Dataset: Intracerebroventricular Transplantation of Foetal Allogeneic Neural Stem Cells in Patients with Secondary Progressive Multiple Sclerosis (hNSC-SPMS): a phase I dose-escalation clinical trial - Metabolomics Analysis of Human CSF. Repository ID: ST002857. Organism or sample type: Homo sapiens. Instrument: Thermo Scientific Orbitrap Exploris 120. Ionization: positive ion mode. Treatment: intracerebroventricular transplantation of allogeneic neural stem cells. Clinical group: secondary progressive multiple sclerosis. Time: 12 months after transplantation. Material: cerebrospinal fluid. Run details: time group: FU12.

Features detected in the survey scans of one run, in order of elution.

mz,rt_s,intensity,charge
781.054,210,9.3e4,-
147.977,210,6.3e4,-
88.076,210,5.5e4,-
889.233,211,1.8e5,1
739.306,211,1.1e5,1
878.161,211,6.6e4,-
746.259,211,6.5e4,-
946.200,211,6.2e4,1
507.103,211,5.8e4,-
524.129,211,1.6e5,1
529.085,211,1.6e5,1
769.135,211,1.0e5,1
703.455,211,9.8e4,1
667.177,211,9.7e4,-
718.208,211,8.4e4,-
595.155,211,6.8e4,-
429.089,211,6.2e4,-
952.303,211,5.2e4,-
593.158,212,2.1e5,-
767.136,212,1.8e5,1
431.068,212,5.4e4,-
99.055,213,8.1e5,-
124.087,213,7.8e5,-
85.076,213,6.3e5,-
113.071,213,4.9e5,-
83.060,213,4.1e5,-
686.219,213,1.7e5,-
87.092,213,1.7e5,-
101.071,213,1.1e5,-
698.500,213,6.9e4,-
727.143,213,6.5e4,-
82.053,213,6.5e4,-
161.082,213,5.4e4,-
728.144,213,5.3e4,-
808.224,213,4.9e4,1
780.191,213,6.2e5,1
163.098,213,2.4e5,-
771.070,213,7.4e4,-
179.093,213,7.2e4,-
160.074,213,5.4e4,-
269.211,213,5.0e4,-
668.178,213,5.7e4,-
691.174,213,1.4e5,1
687.219,213,1.1e5,1
105.954,214,1.9e5,-
770.568,214,8.6e4,-
472.902,214,6.0e4,-
103.956,214,3.9e5,-
770.062,214,5.5e4,-
110.522,214,4.6e4,-
270.978,214,7.6e4,-
100.112,214,5.5e4,-
642.211,214,4.9e4,1
293.209,214,4.7e4,-
608.877,215,5.6e4,-
702.864,215,5.4e4,-
647.166,215,5.6e4,-
718.209,215,6.0e5,1
362.926,215,4.9e5,1
430.914,215,4.3e5,-
540.890,215,7.0e4,-
498.901,216,1.9e5,1
784.078,216,1.0e5,-
87.092,216,9.8e4,-
611.185,216,8.0e4,-
124.087,216,4.0e5,-
99.055,216,3.8e5,-
83.060,216,2.8e5,-
123.079,216,1.8e5,-
101.071,216,8.2e4,-
771.574,216,6.1e4,-
820.077,216,5.4e4,-
158.964,216,6.2e5,-
783.069,217,1.1e5,-
769.561,217,5.0e4,-
294.939,217,3.1e5,-
610.185,217,1.6e5,-
541.121,217,1.3e5,-
797.084,217,7.0e4,-
536.166,217,4.1e5,1
135.003,217,1.4e5,-
669.156,218,5.8e5,1
762.181,218,2.5e5,1
767.136,218,9.7e4,1
747.154,218,4.8e4,-
542.121,218,5.8e4,-
688.161,219,2.0e5,1
693.117,219,1.6e5,1
158.096,219,1.3e5,-
900.571,219,8.0e4,-
110.522,219,7.9e4,-
174.128,219,1.8e5,-
811.670,219,7.3e4,-
383.204,219,5.6e4,-
127.087,219,4.8e4,-
130.533,219,6.4e4,-
150.128,220,1.0e5,-
188.092,220,8.5e4,-
733.557,220,6.3e4,-
797.162,220,3.9e5,1
308.026,220,2.5e5,-
917.164,220,2.3e5,-
149.045,220,1.3e5,-
431.086,220,1.1e5,-
170.096,220,1.0e5,-
920.159,220,9.0e4,-
448.117,220,7.5e4,-
114.073,220,5.9e4,-
355.070,220,8.1e5,1
446.120,220,4.0e5,-
851.172,220,1.9e5,-
766.164,220,1.8e5,-
765.159,220,1.3e5,-
224.063,220,1.1e5,-
415.037,220,1.0e5,-
300.061,220,9.4e4,-
249.058,220,7.5e4,-
225.043,220,5.1e4,-
802.248,220,6.0e5,1
806.263,220,5.6e5,1
780.192,220,5.2e5,-
389.112,220,4.0e5,-
849.176,220,3.5e5,-
359.029,220,2.2e5,1
281.051,220,1.9e5,-
768.162,220,1.2e5,-
82.053,220,6.4e4,-
725.163,221,3.6e5,1
322.078,221,2.8e5,-
373.080,221,1.5e5,-
805.244,221,1.1e5,-
407.067,221,6.6e4,-
223.064,221,6.2e5,1
297.083,221,5.8e5,-
299.062,221,4.6e5,-
503.108,221,4.3e5,1
248.059,221,3.9e5,-
447.117,221,2.5e5,-
535.171,221,2.5e5,-
301.059,221,1.2e5,-
852.171,221,7.5e4,-
323.077,221,6.5e4,-
341.018,221,6.5e4,-
103.955,221,3.2e5,-
429.089,221,3.2e5,1
767.162,221,1.8e5,-
918.164,221,1.8e5,1
167.055,221,1.4e5,-
298.082,221,1.2e5,-
761.210,221,8.2e4,-
299.079,221,7.7e4,-
229.141,221,7.1e4,-
744.590,221,5.6e4,-
805.266,221,7.0e5,-
850.175,221,2.0e5,-
382.044,221,1.8e5,-
801.158,222,1.0e5,-
110.521,222,8.8e4,-
505.105,222,8.2e4,-
305.157,222,5.9e4,-
80.050,222,6.7e5,1
158.964,222,3.7e5,-
237.081,223,8.2e4,-
237.077,223,4.7e4,-
551.165,223,1.5e5,-
641.135,223,6.4e4,-
67.042,223,7.1e4,-
82.048,223,6.2e4,-
75.100,223,5.7e4,-
734.223,223,5.1e4,-
732.224,223,7.6e4,-
110.521,223,5.9e4,-
777.136,224,1.9e5,-
597.117,224,1.0e5,-
779.135,224,8.9e4,-
913.197,224,6.2e4,1
733.225,224,6.0e4,-
651.147,224,5.4e4,-
745.154,224,1.5e5,1
932.205,224,7.5e4,-
114.073,224,6.3e4,-
790.142,224,5.7e4,-
912.198,224,4.6e4,-
110.522,225,8.7e4,-
100.112,225,6.6e4,-
186.981,225,4.7e4,-
798.093,225,8.7e4,-
931.203,225,7.9e4,-
185.115,225,4.8e4,-
590.267,226,2.5e5,1
389.112,226,2.0e5,1
790.248,226,1.5e5,1
184.986,226,1.1e5,-
610.185,226,9.4e4,-
261.131,226,8.2e4,-
864.267,226,7.9e4,1
951.527,226,7.4e4,-
69.045,226,1.9e5,-
896.548,226,1.8e5,1
769.560,226,1.8e5,2
